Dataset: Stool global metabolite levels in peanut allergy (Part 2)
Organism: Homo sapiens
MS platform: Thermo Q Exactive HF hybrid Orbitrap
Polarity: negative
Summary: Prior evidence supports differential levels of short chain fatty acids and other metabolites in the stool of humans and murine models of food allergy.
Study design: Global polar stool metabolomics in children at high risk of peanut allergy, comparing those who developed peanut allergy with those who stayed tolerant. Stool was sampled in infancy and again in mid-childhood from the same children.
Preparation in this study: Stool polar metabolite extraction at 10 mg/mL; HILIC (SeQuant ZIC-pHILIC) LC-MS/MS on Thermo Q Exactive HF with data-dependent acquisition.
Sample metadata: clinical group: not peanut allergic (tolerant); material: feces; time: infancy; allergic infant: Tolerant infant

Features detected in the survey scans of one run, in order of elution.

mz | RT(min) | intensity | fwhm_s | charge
116.0710 | 4.54 | 1.3e5 | 14 | -
109.0287 | 4.54 | 6.4e4 | 8 | -
132.0560 | 4.54 | 3.5e4 | 23 | -
88.0393 | 4.56 | 5.2e4 | 28 | -
148.0402 | 4.56 | 5.0e4 | 14 | -
91.0389 | 4.56 | 4.3e4 | 13 | -
419.2074 | 4.56 | 4.1e4 | 18 | -
106.0401 | 4.59 | 1.2e5 | 8 | -
137.0237 | 4.59 | 7.3e4 | 18 | -
103.9979 | 4.59 | 4.7e4 | 26 | -
129.0913 | 4.59 | 3.5e4 | 17 | -
173.0450 | 4.61 | 1.7e5 | 33 | -
220.0610 | 4.61 | 1.1e5 | 66 | 1
381.2280 | 4.61 | 6.6e4 | 39 | -
241.1191 | 4.63 | 9.6e4 | 65 | -
199.0242 | 4.63 | 4.2e4 | 18 | -
105.9349 | 4.65 | 1.0e5 | 11 | -
343.1984 | 4.65 | 6.2e4 | 53 | -
129.0913 | 4.65 | 3.5e4 | 12 | -
117.0779 | 4.67 | 1.9e5 | 16 | -
105.0548 | 4.67 | 7.2e4 | 10 | -
87.0077 | 4.67 | 3.7e4 | 29 | -
169.0979 | 4.67 | 3.5e4 | 23 | -
153.0551 | 4.69 | 5.7e4 | 13 | -
194.8682 | 4.69 | 4.9e4 | 11 | -
107.9332 | 4.69 | 4.6e4 | 13 | -
117.0316 | 4.71 | 1.9e5 | 18 | -
257.0778 | 4.71 | 1.8e5 | 22 | 1
123.9012 | 4.71 | 1.4e5 | 18 | -
130.0866 | 4.71 | 8.1e4 | 18 | -
227.1033 | 4.71 | 7.1e4 | 57 | -
113.0237 | 4.71 | 6.9e4 | 17 | -
137.0239 | 4.71 | 6.5e4 | 12 | -
192.0497 | 4.71 | 6.0e4 | 9 | -
122.9667 | 4.71 | 5.0e4 | 24 | -
196.8662 | 4.71 | 4.7e4 | 14 | -
131.0340 | 4.71 | 4.5e4 | 12 | -
125.8996 | 4.71 | 3.9e4 | 18 | -
189.0403 | 4.71 | 3.8e4 | 12 | -
151.0232 | 4.71 | 3.6e4 | 9 | -
